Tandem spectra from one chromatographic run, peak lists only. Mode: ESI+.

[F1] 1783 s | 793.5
INTENSE (20-100%): 374.8; 435.0; 451.6; 505.2; 506.6; 534.4; 548.5; 577.4; 589.7; 602.4; 627.0; 632.9; 651.2; 657.2; 658.9; 664.1; 665.3; 675.8; 705.4; 716.6; 735.2; 747.6; 749.5; 750.4; 752.7; 762.2; 765.1; 767.7; 775.3; 775.9; 791.7; 793.4. MODERATE (5-20%): 588.7; 675.0; 725.0; 726.1.

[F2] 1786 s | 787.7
INTENSE (20-100%): 333.5; 705.3; 719.8; 720.7; 726.3; 729.2; 741.1; 758.8; 770.8; 778.4. MODERATE (5-20%): 358.9; 373.0; 419.1; 559.0; 567.9; 583.3; 599.1; 612.3; 705.9; 717.0; 718.4; 725.3; 742.2; 743.3; 769.2. FAINT (0-5%): 453.1; 636.8.

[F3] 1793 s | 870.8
INTENSE (20-100%): 466.5; 618.5; 651.2; 748.4; 782.9; 842.3; 853.1; 869.3; 870.5. MODERATE (5-20%): 361.4; 443.1; 487.1; 528.5; 577.2; 643.2; 665.5; 682.1; 691.2; 692.4; 709.0; 713.4; 794.8; 798.4; 801.5; 803.4; 805.9; 807.4; 811.1; 813.5; 815.7; 824.2; 825.6; 834.9; 843.9; 851.2. FAINT (0-5%): 381.8.

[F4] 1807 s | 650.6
INTENSE (20-100%): 424.1; 425.2; 536.5; 542.9; 573.4; 587.4; 593.1; 603.3; 619.7; 621.3; 622.2; 632.1. MODERATE (5-20%): 297.9; 338.1; 396.8; 398.2; 548.3; 564.8; 581.8; 591.0; 596.7; 623.4. FAINT (0-5%): 550.4.

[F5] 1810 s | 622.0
INTENSE (20-100%): 242.0; 265.2; 370.5; 415.4; 493.1; 536.2; 574.0; 592.8; 598.5; 603.4; 621.7. MODERATE (5-20%): 262.2; 354.1; 377.0; 389.4; 422.8; 452.2; 470.2; 478.6; 520.1; 528.7; 542.4; 550.2; 586.8; 589.5. FAINT (0-5%): 276.1; 506.5; 532.2.

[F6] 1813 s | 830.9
INTENSE (20-100%): 400.0; 466.1; 515.2; 550.0; 590.6; 687.6; 745.5; 755.3; 769.4; 773.2; 803.1; 812.1; 813.4; 830.7. MODERATE (5-20%): 375.0; 417.1; 453.1; 527.2; 543.0; 554.2; 623.6; 669.2; 692.7; 695.3; 729.0; 741.7; 746.4; 751.7; 757.2; 763.0; 770.4; 777.7; 784.1; 787.4. FAINT (0-5%): 673.1; 820.3.

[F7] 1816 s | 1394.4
INTENSE (20-100%): 687.3; 870.2; 1118.7; 1147.7; 1174.1; 1179.8; 1187.4; 1211.8; 1308.6; 1336.1; 1358.0; 1360.9. MODERATE (5-20%): 769.1; 794.3; 811.6; 953.0; 1007.8; 1048.0; 1051.1; 1095.7; 1119.4; 1127.0; 1134.8; 1246.0; 1256.8; 1267.7; 1293.3; 1340.1; 1350.3. FAINT (0-5%): 1169.9.

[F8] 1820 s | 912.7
INTENSE (20-100%): 337.3; 365.9; 445.2; 517.1; 642.8; 650.1; 667.0; 688.3; 705.2; 732.9; 775.8; 819.6; 843.4; 844.3; 845.0; 853.5; 854.8; 869.5; 876.0; 893.7. MODERATE (5-20%): 558.7; 699.2; 710.6; 742.2; 787.9; 807.9; 823.2; 839.7; 848.0; 850.4; 859.0; 859.9; 862.1; 871.4; 881.0; 895.1.

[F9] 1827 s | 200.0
INTENSE (20-100%): 158.9; 175.9; 176.7; 181.9; 185.3. MODERATE (5-20%): 70.1; 74.0; 143.2; 156.9; 171.3; 174.6; 181.0; 183.7; 200.2. FAINT (0-5%): 85.8; 131.0; 145.8; 154.7; 166.7.

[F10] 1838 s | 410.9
INTENSE (20-100%): 293.0; 393.3; 411.1. MODERATE (5-20%): 140.9; 145.2; 157.0; 159.3; 200.9; 216.1; 263.6; 267.5; 282.2; 295.0; 308.2; 313.4; 314.7; 324.8; 325.9; 338.0; 349.0; 365.4; 367.4; 369.9; 373.4; 375.2; 381.0; 382.2; 383.3; 392.2; 394.5; 402.1. FAINT (0-5%): 181.8; 255.5; 293.8; 330.1; 353.5.

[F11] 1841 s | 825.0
INTENSE (20-100%): 471.2; 516.8; 653.1; 708.3; 711.2; 723.1; 757.0; 758.6; 788.6; 790.8; 806.2; 807.2; 817.9. MODERATE (5-20%): 366.9; 452.9; 483.0; 542.1; 556.5; 562.1; 591.7; 640.5; 697.1; 716.5; 728.4; 738.1; 740.3; 743.0; 768.0; 778.4; 780.4; 797.4; 822.6. FAINT (0-5%): 404.5; 552.4; 709.4; 737.4.

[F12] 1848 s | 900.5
INTENSE (20-100%): 433.3; 508.5; 579.0; 605.0; 705.8; 746.1; 773.0; 785.3; 832.0; 840.2; 841.2; 849.5; 867.7; 871.3; 881.2; 882.0; 882.6; 900.5. MODERATE (5-20%): 566.0; 591.4; 644.4; 695.6; 740.6; 756.6; 781.3; 783.3; 797.3; 820.4; 825.9; 850.8; 859.4; 860.4; 869.6; 872.3; 880.5. FAINT (0-5%): 857.1.

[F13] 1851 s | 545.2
INTENSE (20-100%): 371.4; 428.0; 460.0; 461.0; 487.5; 498.5; 516.2; 518.6; 521.5; 526.0; 527.4; 544.9; 545.5. MODERATE (5-20%): 196.8; 245.0; 270.7; 325.0; 340.4; 374.3; 389.4; 400.2; 401.0; 411.3; 425.5; 428.8; 477.4; 483.8; 484.8; 489.0; 499.4; 503.4; 512.4; 517.1; 525.0; 530.3; 531.4.

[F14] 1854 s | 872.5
INTENSE (20-100%): 347.5; 374.2; 434.7; 456.5; 466.2; 510.7; 528.2; 551.2; 592.1; 634.3; 738.2; 752.9; 753.8; 786.5; 787.2; 798.9; 811.3; 828.7; 840.1; 843.2; 851.2; 853.1; 854.3; 855.2; 864.9. MODERATE (5-20%): 530.3; 547.8; 632.3; 723.2; 752.0; 760.0; 774.7; 797.6; 801.7; 825.3; 837.4.

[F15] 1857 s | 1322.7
INTENSE (20-100%): 969.7; 990.3; 1078.1; 1090.1; 1190.0. MODERATE (5-20%): 666.4; 766.0; 978.0; 985.6; 1070.0; 1091.1; 1134.3; 1191.0; 1263.3; 1264.3; 1265.2; 1275.4; 1286.2; 1289.5; 1303.8. FAINT (0-5%): 675.8; 852.2; 878.2; 959.0; 1174.6; 1207.3; 1242.6; 1276.4; 1281.5; 1323.0.

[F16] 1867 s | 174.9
INTENSE (20-100%): 127.9; 131.9; 146.9; 151.4; 155.8; 159.0; 175.1. MODERATE (5-20%): 95.7; 130.0; 146.2; 148.0; 156.6; 161.4. FAINT (0-5%): 159.8.

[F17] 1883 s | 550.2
INTENSE (20-100%): 219.1; 237.2; 238.7; 251.3; 281.1; 285.3; 299.2; 313.1; 314.5; 475.4; 476.5; 487.2; 506.4; 531.0; 532.2; 533.3. MODERATE (5-20%): 192.1; 207.2; 219.9; 250.5; 293.2; 312.2; 334.3; 366.0; 384.3; 422.9; 452.2; 465.8; 469.2; 474.1; 489.2; 505.1; 507.4; 515.2; 520.6; 521.8.

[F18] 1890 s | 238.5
INTENSE (20-100%): 157.2; 163.9; 167.1; 178.0; 192.4; 210.3; 211.2; 213.8; 215.6; 220.1; 221.1; 224.4; 229.8. MODERATE (5-20%): 99.6; 111.1; 116.8; 117.6; 121.2; 143.8; 151.1; 152.8; 162.3; 164.9; 169.1; 178.8; 196.7; 212.0; 212.7; 228.7. FAINT (0-5%): 133.0; 161.1; 186.5; 193.2.

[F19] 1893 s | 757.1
INTENSE (20-100%): 227.1; 377.0; 457.8; 496.2; 515.6; 520.5; 553.9; 578.2; 579.5; 582.5; 654.9; 671.0; 688.1; 698.7; 702.4; 716.2; 720.5; 721.5; 727.9; 741.1; 756.9. MODERATE (5-20%): 293.5; 309.3; 355.2; 392.1; 410.2; 425.2; 469.1; 475.3; 555.5; 671.8; 695.1; 696.1; 708.4; 712.2; 723.2.

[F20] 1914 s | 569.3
INTENSE (20-100%): 283.5; 366.8; 375.3; 414.9; 472.6; 480.0; 523.2; 524.9; 531.7; 532.6; 536.3; 542.2; 550.1; 551.3; 569.2. MODERATE (5-20%): 248.9; 259.9; 371.1; 411.2; 420.4; 436.2; 437.3; 450.8; 461.4; 475.0; 481.2; 482.0; 496.2; 499.8; 502.6; 505.2; 519.3; 526.3; 528.2; 539.2; 553.5.

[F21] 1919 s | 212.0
INTENSE (20-100%): 194.9. MODERATE (5-20%): 122.8; 134.9; 148.8; 166.9; 193.0; 194.0. FAINT (0-5%): 86.8; 95.0; 108.9; 110.3; 111.0; 138.9; 153.1; 177.0; 183.4.

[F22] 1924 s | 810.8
INTENSE (20-100%): 335.2; 342.9; 353.3; 475.2; 510.4; 552.6; 631.1; 690.1; 692.4; 726.5; 738.8; 750.0; 750.9; 752.0; 760.4; 782.7; 783.8; 792.4; 793.4; 794.2; 795.1; 810.6. MODERATE (5-20%): 300.7; 371.9; 477.3; 522.7; 526.9; 533.1; 537.1; 545.9; 599.0; 651.7; 657.0; 724.8; 731.7; 742.3.

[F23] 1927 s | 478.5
INTENSE (20-100%): 478.4. MODERATE (5-20%): 281.1; 408.1; 423.9; 447.2; 452.0; 461.0. FAINT (0-5%): 267.8; 270.4; 283.9; 288.7; 294.9; 316.0; 319.5; 328.7; 340.3; 342.6; 357.7; 366.3; 367.3; 381.2; 381.9; 399.4; 407.3; 411.0; 420.2; 434.0; 435.3; 440.0; 442.4; 443.1; 450.9; 459.3; 470.9; 475.8; 476.7.

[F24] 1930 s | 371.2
INTENSE (20-100%): 335.1; 353.2. MODERATE (5-20%): 198.8; 211.1; 225.2; 237.2; 241.1; 242.9; 253.1; 258.9; 279.0; 283.2; 317.2; 325.1. FAINT (0-5%): 146.9; 157.0; 159.2; 183.0; 185.0; 197.2; 212.7; 226.3; 229.2; 235.1; 245.0; 257.1; 265.2; 271.0; 293.1; 296.9; 307.3; 311.2; 324.2; 354.3.

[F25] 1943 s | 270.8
INTENSE (20-100%): 98.7; 184.8; 227.0; 242.6; 252.1; 253.2; 255.1; 271.1. MODERATE (5-20%): 81.2; 126.8; 145.8; 161.9; 170.8; 201.6; 210.8; 212.2; 214.1; 214.8; 221.3; 224.7; 226.1; 229.0; 238.0; 238.9; 240.5; 241.7; 256.2. FAINT (0-5%): 97.4; 120.8; 134.1; 141.0; 164.1; 168.7; 194.0; 196.4; 246.7.

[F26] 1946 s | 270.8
INTENSE (20-100%): 98.3; 184.9; 227.1; 253.1. MODERATE (5-20%): 123.0; 187.0; 195.0; 201.0; 223.9; 238.1; 252.0; 254.0; 255.3; 262.8; 264.0; 269.1. FAINT (0-5%): 82.6; 87.0; 99.1; 130.9; 199.4; 209.9; 214.8; 221.3; 222.4; 228.3; 235.8; 241.6; 256.1; 268.2.

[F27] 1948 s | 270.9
INTENSE (20-100%): 184.9; 203.7; 226.9; 252.9; 255.0; 271.0. MODERATE (5-20%): 98.8; 127.9; 128.8; 145.1; 175.0; 199.5; 208.7; 211.1; 225.6; 229.1; 239.1; 242.0; 243.1; 254.2; 256.5. FAINT (0-5%): 98.0; 118.9; 124.8; 159.2; 169.0; 171.0; 182.7; 213.2; 223.5; 234.7; 244.5; 250.5.

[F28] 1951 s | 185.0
INTENSE (20-100%): 68.9; 81.0; 98.8. MODERATE (5-20%): 71.0; 80.3; 87.0; 139.4. FAINT (0-5%): 59.1; 67.7; 78.9; 86.0; 116.6; 161.7.

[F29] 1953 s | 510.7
INTENSE (20-100%): 170.3; 224.8; 244.1; 262.9; 405.4; 414.1; 418.3; 420.5; 442.6; 443.3; 447.8; 455.5; 465.6; 472.8; 474.1; 477.8; 478.4; 481.4; 483.3; 489.9; 492.2; 493.2; 495.5; 507.2; 510.3. MODERATE (5-20%): 238.8; 336.3; 360.4; 367.6; 427.7; 435.0; 435.9; 466.9; 467.5; 475.4; 486.3.

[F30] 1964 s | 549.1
INTENSE (20-100%): 299.1; 313.2; 549.3. MODERATE (5-20%): 223.1; 237.1; 239.0; 249.7; 285.3; 300.6; 366.8; 382.5; 421.3; 433.4; 437.2; 463.3; 475.1; 491.1; 504.2; 505.2; 521.4; 530.3; 531.4; 532.3; 533.1. FAINT (0-5%): 218.6; 296.6; 314.0; 325.2; 332.1; 346.7; 394.6; 399.9; 417.0; 489.0; 499.9; 546.5.

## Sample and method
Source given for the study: lichen-associated bacterial communities
Instrument: Ion trap LC/MS Thermo
Preparation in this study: Bacterial extracts analysed by LC-MS on a Thermo ion trap instrument in positive ionisation mode.
Method: positive mode, ion trap LC-MS
Study: lichen-associated bacterial communities extracts positive mode
